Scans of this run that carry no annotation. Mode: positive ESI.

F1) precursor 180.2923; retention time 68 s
|m/z (Th)|Relative|
|-----|-----|
|106.9901|274|
|109.0217|330|
|110.1468|135|
|118.9904|505|
|119.9903|339|
|147.9742|808|
|148.9903|97|
|150.0067|555|
|153.0125|999|
|158.8697|329|
|159.8739|832|
|160.8649|140|
|163.9903|285|
|165.9584|118|

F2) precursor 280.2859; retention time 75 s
|m/z (Th)|Relative|
|-----|-----|
|148.0102|44|
|153.0196|133|
|180.0364|999|
|181.0432|78|
|182.0498|131|

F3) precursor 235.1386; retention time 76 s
|m/z (Th)|Relative|
|-----|-----|
|116.9594|78|
|120.9701|129|
|122.0219|64|
|131.0396|116|
|134.9282|52|
|135.1542|43|
|140.9915|80|
|151.1052|96|
|157.9594|56|
|159.0486|85|
|160.1084|60|
|163.1221|135|
|165.0346|146|
|170.9908|76|
|175.0825|117|
|176.0593|203|
|182.9905|47|
|189.1143|999|
|190.2405|47|
|191.0571|906|
|192.0498|320|
|192.9855|359|
|203.9907|54|
|204.9977|79|
|207.0742|176|
|217.0064|771|
|218.0218|84|
|221.8342|155|
|222.9629|142|

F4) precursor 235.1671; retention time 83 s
|m/z (Th)|Relative|
|-----|-----|
|131.0109|151|
|135.0385|126|
|136.8967|43|
|149.0201|119|
|156.9905|49|
|159.0671|166|
|161.0449|58|
|163.0744|264|
|165.0132|128|
|173.0823|228|
|175.0699|80|
|176.1355|110|
|189.0673|693|
|191.0700|523|
|192.0387|204|
|193.1054|219|
|198.9593|53|
|205.0909|76|
|207.0031|193|
|210.9724|49|
|214.9422|57|
|216.0333|126|
|217.0318|999|
|217.9238|42|
|219.0269|46|
|219.9453|184|
|233.1743|47|

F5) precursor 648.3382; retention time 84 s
|m/z (Th)|Relative|
|-----|-----|
|281.8827|44|
|310.8972|43|
|311.9260|59|
|320.0757|52|
|321.9296|65|
|332.9667|44|
|333.9702|77|
|334.9427|268|
|335.9399|65|
|361.9589|79|
|362.8993|63|
|364.9132|278|
|391.9130|999|
|392.9371|303|
|393.9044|41|
|617.0677|52|

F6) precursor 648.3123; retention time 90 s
|m/z (Th)|Relative|
|-----|-----|
|310.9761|47|
|311.9049|54|
|321.9713|81|
|332.9645|73|
|333.8953|74|
|334.9718|191|
|335.9566|90|
|360.9340|42|
|361.9366|99|
|363.0086|98|
|364.9479|129|
|390.9713|59|
|391.9425|999|
|392.9699|213|
|393.9580|70|
|489.0712|89|
|519.9609|85|
|520.9630|84|

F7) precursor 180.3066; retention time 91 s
|m/z (Th)|Relative|
|-----|-----|
|120.0290|999|
|152.1782|108|
|153.0034|933|
|153.9906|102|
|158.8943|555|
|159.8946|442|
|160.8684|404|
|161.9368|260|
|163.1760|101|

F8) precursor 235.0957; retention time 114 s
|m/z (Th)|Relative|
|-----|-----|
|122.0422|59|
|131.0835|139|
|140.0219|61|
|159.0764|445|
|161.0215|90|
|163.0582|151|
|173.0281|260|
|174.9665|211|
|189.0498|785|
|191.0058|731|
|192.0665|170|
|193.0393|285|
|203.0279|97|
|204.0530|134|
|204.9734|130|
|206.0399|78|
|207.0269|51|
|213.8968|89|
|214.9823|176|
|216.0568|51|
|217.0218|999|
|220.0201|124|
|225.0532|47|
|231.9896|41|

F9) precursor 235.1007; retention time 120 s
|m/z (Th)|Relative|
|-----|-----|
|105.1025|52|
|129.0000|101|
|130.8677|79|
|135.1333|50|
|137.0422|71|
|158.1434|49|
|159.0793|238|
|160.9933|130|
|163.0161|415|
|165.0529|150|
|173.1113|189|
|175.1566|73|
|176.0000|120|
|177.1213|44|
|189.0544|969|
|191.0565|559|
|191.9742|365|
|192.1412|43|
|193.0374|293|
|202.9592|60|
|205.0559|144|
|205.9041|89|
|206.1650|46|
|206.8998|52|
|207.1534|104|
|209.9705|83|
|214.8989|84|
|215.1518|59|
|215.8105|51|
|217.0536|999|
|218.9732|54|
|220.0593|123|

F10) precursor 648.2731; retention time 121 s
|m/z (Th)|Relative|
|-----|-----|
|281.8955|43|
|310.9150|43|
|311.9036|48|
|321.9103|47|
|333.9396|92|
|334.9230|252|
|336.0002|59|
|360.9415|58|
|361.9466|96|
|362.9606|126|
|364.9280|166|
|365.9167|42|
|389.9765|75|
|390.9875|43|
|391.9427|999|
|392.9301|306|
|489.0460|46|
|520.0391|86|
|521.0123|57|
|628.2617|57|
|629.2605|46|
|629.7213|42|
|646.1751|42|

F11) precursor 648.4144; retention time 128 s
|m/z (Th)|Relative|
|-----|-----|
|311.9521|41|
|321.9608|47|
|331.9279|56|
|333.9418|74|
|334.9907|216|
|335.9933|59|
|349.9188|45|
|360.9919|52|
|361.9115|65|
|362.9503|74|
|364.9594|177|
|391.9459|999|
|392.9215|311|
|393.9897|45|
|489.0261|43|
|521.0365|53|

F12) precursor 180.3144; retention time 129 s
|m/z (Th)|Relative|
|-----|-----|
|120.0085|303|
|121.0969|665|
|123.0864|212|
|138.0552|499|
|153.0271|999|
|159.9199|390|
|160.8964|232|
|163.0524|121|
|164.9593|111|
|177.8652|93|

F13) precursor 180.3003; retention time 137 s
|m/z (Th)|Relative|
|-----|-----|
|120.0189|999|
|122.9339|366|
|125.0530|117|
|138.0548|307|
|147.9814|328|
|149.9622|500|
|151.0528|183|
|153.1009|213|
|159.8000|599|
|160.0938|254|
|160.9248|146|
|163.9907|214|
|165.9283|143|
|177.8341|429|

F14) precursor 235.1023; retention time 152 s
|m/z (Th)|Relative|
|-----|-----|
|120.9642|68|
|129.1469|46|
|131.0653|165|
|135.0991|110|
|142.9910|49|
|151.1152|52|
|153.9592|40|
|157.9832|85|
|159.0274|494|
|159.9295|51|
|161.0965|112|
|163.0478|330|
|165.0725|214|
|173.0401|516|
|174.9932|208|
|175.1047|56|
|178.1154|52|
|183.0218|50|
|188.0714|77|
|189.0554|834|
|191.0586|795|
|191.9880|242|
|193.0717|277|
|196.0554|84|
|203.1115|120|
|205.1298|52|
|206.1346|135|
|207.0069|73|
|211.9176|63|
|215.9482|86|
|217.0397|999|
|218.0530|45|
|220.0770|136|
|223.8968|45|

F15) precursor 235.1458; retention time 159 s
|m/z (Th)|Relative|
|-----|-----|
|105.0677|84|
|129.0191|80|
|131.0782|178|
|133.1430|71|
|133.9592|43|
|149.0471|109|
|157.8969|60|
|159.0668|111|
|160.1413|71|
|161.0669|132|
|163.1386|134|
|173.0886|229|
|174.9712|47|
|176.1420|100|
|176.9841|92|
|179.0389|50|
|189.0327|999|
|191.0357|550|
|192.0219|324|
|193.0975|183|
|203.0839|64|
|205.0477|251|
|206.1049|60|
|207.1319|51|
|215.0328|92|
|217.0561|798|
|218.1075|98|

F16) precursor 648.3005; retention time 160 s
|m/z (Th)|Relative|
|-----|-----|
|310.9341|65|
|311.9469|44|
|319.8993|41|
|333.9305|132|
|334.9494|179|
|361.9275|94|
|362.9515|56|
|363.9284|42|
|364.9542|163|
|391.9617|999|
|392.8904|264|
|393.9372|50|
|489.0768|59|
|520.0392|51|
|521.1059|45|
|603.1436|52|

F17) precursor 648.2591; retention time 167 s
|m/z (Th)|Relative|
|-----|-----|
|310.9493|77|
|320.0209|47|
|321.9285|42|
|332.9368|43|
|333.9257|66|
|334.9711|258|
|335.9514|66|
|351.9611|42|
|360.9175|42|
|361.9821|123|
|362.9602|132|
|364.9625|141|
|390.0150|100|
|391.9271|999|
|392.9494|300|
|520.0016|66|
|521.0670|50|

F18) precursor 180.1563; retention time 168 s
|m/z (Th)|Relative|
|-----|-----|
|119.0502|87|
|120.1566|513|
|122.9914|215|
|146.9593|260|
|148.0721|239|
|149.0843|175|
|150.0312|90|
|152.9573|459|
|158.8651|87|
|159.9587|999|
|160.9603|608|
|177.8966|79|

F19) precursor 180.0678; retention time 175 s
|m/z (Th)|Relative|
|-----|-----|
|120.1471|104|
|146.9593|195|
|148.0066|153|
|150.0449|107|
|153.0741|494|
|158.9023|194|
|159.9559|999|
|160.9280|137|
|161.1215|124|
|175.7932|196|
|176.8656|110|
|177.9326|148|

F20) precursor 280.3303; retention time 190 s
|m/z (Th)|Relative|
|-----|-----|
|148.0472|48|
|153.0176|110|
|180.0466|999|
|181.0379|60|
|182.0354|124|

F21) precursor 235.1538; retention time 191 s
|m/z (Th)|Relative|
|-----|-----|
|107.0217|66|
|121.1006|163|
|131.1156|51|
|132.9592|48|
|157.9733|142|
|159.1226|277|
|162.9275|103|
|163.1403|83|
|165.0086|77|
|172.9025|106|
|173.1537|192|
|174.9637|86|
|189.0243|999|
|189.9908|100|
|191.1041|654|
|192.0585|223|
|193.0910|238|
|194.9593|87|
|203.0217|50|
|205.0359|102|
|207.1387|124|
|214.9940|78|
|215.9760|173|
|217.0485|472|
|220.0190|147|
|222.9905|52|
|223.8677|62|

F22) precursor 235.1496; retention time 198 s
|m/z (Th)|Relative|
|-----|-----|
|119.0832|68|
|121.0864|66|
|131.1661|127|
|145.0844|74|
|147.0558|113|
|148.1127|89|
|149.0339|88|
|151.0532|109|
|159.0879|120|
|160.1042|83|
|160.9392|56|
|163.1113|197|
|164.0609|62|
|164.2107|59|
|165.0555|111|
|173.1064|409|
|175.0374|96|
|176.0123|61|
|189.0306|999|
|190.0733|102|
|191.0181|778|
|191.9799|194|
|193.0111|221|
|205.9368|77|
|206.2317|200|
|206.9760|64|
|215.0128|336|
|216.0217|143|
|217.0540|756|
|218.9264|133|
|221.0218|155|
|232.9584|110|

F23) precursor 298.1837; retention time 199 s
|m/z (Th)|Relative|
|-----|-----|
|180.0391|611|
|280.0190|999|

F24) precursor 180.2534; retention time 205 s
|m/z (Th)|Relative|
|-----|-----|
|120.0429|165|
|147.9236|202|
|149.1167|256|
|150.0524|999|
|152.9274|602|
|153.1104|474|
|158.9433|123|
|159.9219|502|
|160.8983|668|
|162.8651|89|

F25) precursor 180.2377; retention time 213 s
|m/z (Th)|Relative|
|-----|-----|
|120.0342|411|
|149.9601|241|
|151.1152|99|
|153.0832|999|
|155.8969|100|
|159.8161|564|
|160.0307|583|
|160.9342|157|
|161.2121|294|
|170.9910|499|

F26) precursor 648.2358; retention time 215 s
|m/z (Th)|Relative|
|-----|-----|
|284.0415|45|
|310.9300|68|
|332.8683|49|
|333.8918|83|
|334.9717|278|
|335.9152|47|
|360.9416|107|
|361.9617|130|
|362.9769|75|
|364.9917|151|
|390.9962|49|
|391.9223|999|
|392.9096|214|
|416.9957|41|
|439.9584|51|
|441.0287|41|
|461.0553|48|
|519.8909|62|
|521.0407|66|
|529.9304|52|
|603.1544|48|
|623.8447|43|

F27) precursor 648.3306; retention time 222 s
|m/z (Th)|Relative|
|-----|-----|
|310.9190|62|
|320.0065|53|
|332.9788|41|
|333.9907|142|
|334.9890|199|
|358.9102|52|
|361.9265|95|
|362.9212|86|
|364.9852|116|
|365.9829|61|
|389.9368|73|
|391.9135|999|
|392.9527|250|
|393.9421|43|
|461.0595|46|
|489.0330|47|
|520.0145|66|
|521.0627|90|
|617.0089|47|
|630.9921|49|

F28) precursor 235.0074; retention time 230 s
|m/z (Th)|Relative|
|-----|-----|
|121.0240|73|
|131.0878|101|
|133.0951|74|
|135.0660|72|
|150.9596|72|
|154.0528|52|
|159.0520|343|
|162.9731|103|
|163.1620|90|
|163.9593|78|
|173.1362|202|
|175.0758|105|
|177.0796|203|
|179.1066|54|
|189.0887|999|
|191.0347|932|
|191.8955|186|
|193.0399|222|
|202.9961|72|
|205.1537|110|
|205.8899|76|
|215.0109|528|
|215.9714|202|
|216.9804|980|
|218.0169|100|
|220.0798|76|

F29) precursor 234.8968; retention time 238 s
|m/z (Th)|Relative|
|-----|-----|
|121.0718|98|
|133.0371|78|
|140.9281|66|
|143.1779|45|
|149.0548|74|
|150.9884|101|
|159.0188|227|
|160.1613|51|
|161.0347|109|
|163.1273|207|
|165.0030|87|
|173.0756|217|
|175.0268|114|
|175.9872|134|
|177.0293|44|
|188.0557|65|
|189.0780|999|
|189.8787|50|
|191.0822|666|
|192.0175|209|
|193.0260|597|
|203.9937|54|
|205.1352|106|
|206.0146|114|
|207.0629|152|
|215.0421|223|
|216.0039|158|
|216.9855|597|
|217.9220|135|
|219.8025|56|
|228.9321|68|
|233.1156|66|

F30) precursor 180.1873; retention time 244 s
|m/z (Th)|Relative|
|-----|-----|
|120.1231|498|
|123.0044|370|
|138.9285|320|
|150.9278|411|
|153.0773|999|
|159.9830|966|
|160.9570|562|
|163.2001|215|
|165.0530|221|
|167.9591|542|

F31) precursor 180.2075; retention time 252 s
|m/z (Th)|Relative|
|-----|-----|
|109.0527|109|
|120.0823|238|
|120.8657|95|
|141.9593|106|
|148.0110|223|
|151.0843|183|
|153.0828|999|
|158.8032|143|
|159.8820|427|
|160.8802|224|
|162.0761|111|
|178.0530|136|

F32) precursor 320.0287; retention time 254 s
|m/z (Th)|Relative|
|-----|-----|
|161.9636|217|
|189.9482|110|
|199.1802|82|
|272.0450|117|
|282.0674|53|
|288.1458|61|
|290.0803|999|
|290.8667|40|
|291.0747|64|
|300.0113|91|
|301.0987|188|
|302.0138|47|

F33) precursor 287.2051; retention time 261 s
|m/z (Th)|Relative|
|-----|-----|
|185.0176|999|
|186.0070|90|
|197.0209|53|
|251.0640|151|
|269.0399|375|

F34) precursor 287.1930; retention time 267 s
|m/z (Th)|Relative|
|-----|-----|
|185.0275|999|
|185.9717|105|
|197.0101|62|
|223.0838|44|
|251.0487|176|
|269.0245|323|

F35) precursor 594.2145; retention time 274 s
|m/z (Th)|Relative|
|-----|-----|
|287.0832|41|
|291.0262|131|
|309.0552|999|
|324.9883|42|
|366.0008|55|
|377.9543|76|
|394.8994|90|
|395.0549|41|
|425.9991|42|
|439.0429|135|
|449.0588|68|
|449.5201|65|
|450.1193|125|
|451.1057|50|
|480.0175|494|
|508.0225|118|
|508.9907|322|
|509.9945|58|

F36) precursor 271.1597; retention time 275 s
|m/z (Th)|Relative|
|-----|-----|
|111.0407|60|
|115.0668|60|
|125.0342|526|
|127.0135|82|
|137.0740|75|
|141.0572|612|
|142.0076|66|
|143.0023|60|
|154.9966|520|
|157.0304|155|
|166.9789|652|
|169.0268|567|
|170.0316|93|
|177.0849|40|
|179.0333|42|
|182.0396|40|
|183.0378|325|
|184.9802|531|
|207.0429|80|
|217.0520|40|
|225.1559|124|
|235.0626|298|
|251.0644|187|
|252.0553|47|
|253.0662|999|
|254.0462|77|

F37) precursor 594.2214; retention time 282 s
|m/z (Th)|Relative|
|-----|-----|
|233.0348|48|
|291.0639|165|
|293.0782|69|
|295.0882|70|
|309.0415|999|
|323.9519|76|
|325.0327|40|
|337.9785|44|
|426.0663|206|
|440.5229|42|
|473.1480|57|
|480.0651|149|
|492.0005|91|
|495.9204|49|
|508.9069|44|
|534.1058|45|
|535.0540|55|
|547.1034|45|
|552.1102|77|
|556.8931|44|
|574.8857|57|
|575.0853|49|
|576.0441|70|
|577.1754|68|

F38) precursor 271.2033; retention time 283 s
|m/z (Th)|Relative|
|-----|-----|
|111.1227|78|
|125.0320|471|
|127.0562|78|
|137.1205|61|
|139.0353|80|
|141.0663|311|
|142.9660|57|
|151.0090|59|
|153.0230|89|
|154.9872|258|
|157.0129|87|
|165.0774|67|
|167.0189|307|
|169.0402|850|
|170.0764|51|
|179.0431|62|
|181.1078|49|
|183.0097|157|
|185.0511|359|
|191.1780|48|
|193.0567|71|
|197.0259|52|
|199.0325|51|
|207.0068|78|
|208.8650|49|
|209.1130|64|
|217.0076|66|
|223.0913|115|
|229.0805|43|
|233.0528|46|
|235.0585|361|
|251.0721|529|
|251.9953|60|
|253.0479|999|
|254.0613|82|

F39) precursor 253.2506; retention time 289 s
|m/z (Th)|Relative|
|-----|-----|
|125.0225|612|
|140.9981|260|
|154.0420|41|
|154.9884|329|
|157.0169|180|
|167.0120|530|
|169.0049|657|
|175.0617|54|
|177.0717|50|
|179.0709|62|
|183.0530|369|
|190.8993|42|
|193.0918|123|
|197.0054|69|
|205.0755|54|
|207.0379|305|
|209.0165|75|
|214.9533|47|
|217.0410|47|
|217.2398|45|
|223.1308|78|
|225.0721|88|
|233.0826|136|
|235.0687|999|

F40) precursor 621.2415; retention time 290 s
|m/z (Th)|Relative|
|-----|-----|
|293.0553|999|
|303.0774|163|
|305.9853|76|
|318.9373|167|
|319.9025|198|
|321.0302|95|
|322.0088|95|
|325.1126|133|
|335.1071|71|
|346.9176|99|
|347.9810|250|
|348.9246|94|
|350.0642|372|
|351.0443|166|
|352.0724|703|
|378.9407|528|
|379.9774|99|
|407.0121|83|
|424.8969|75|
|429.0856|84|
|431.0540|80|
|434.0551|104|
|453.1149|846|
|454.1377|221|
|459.0780|103|
|490.9572|79|
|492.9517|175|
|494.0078|89|
|503.9193|172|
|507.0424|574|
|508.1133|136|
|536.0638|241|
|574.1116|81|
|602.0608|143|
|603.2100|160|
|604.0616|134|

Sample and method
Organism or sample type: Fungi
Instrument: amaZon X
Study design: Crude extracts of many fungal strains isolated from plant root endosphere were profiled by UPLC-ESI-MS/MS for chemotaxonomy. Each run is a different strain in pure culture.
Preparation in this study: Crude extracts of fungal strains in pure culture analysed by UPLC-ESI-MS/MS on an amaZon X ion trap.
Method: UPLC-ESI-MS/MS, amaZon X
Setting: root endosphere isolate
Material: crude extract of pure fungal culture
Dataset: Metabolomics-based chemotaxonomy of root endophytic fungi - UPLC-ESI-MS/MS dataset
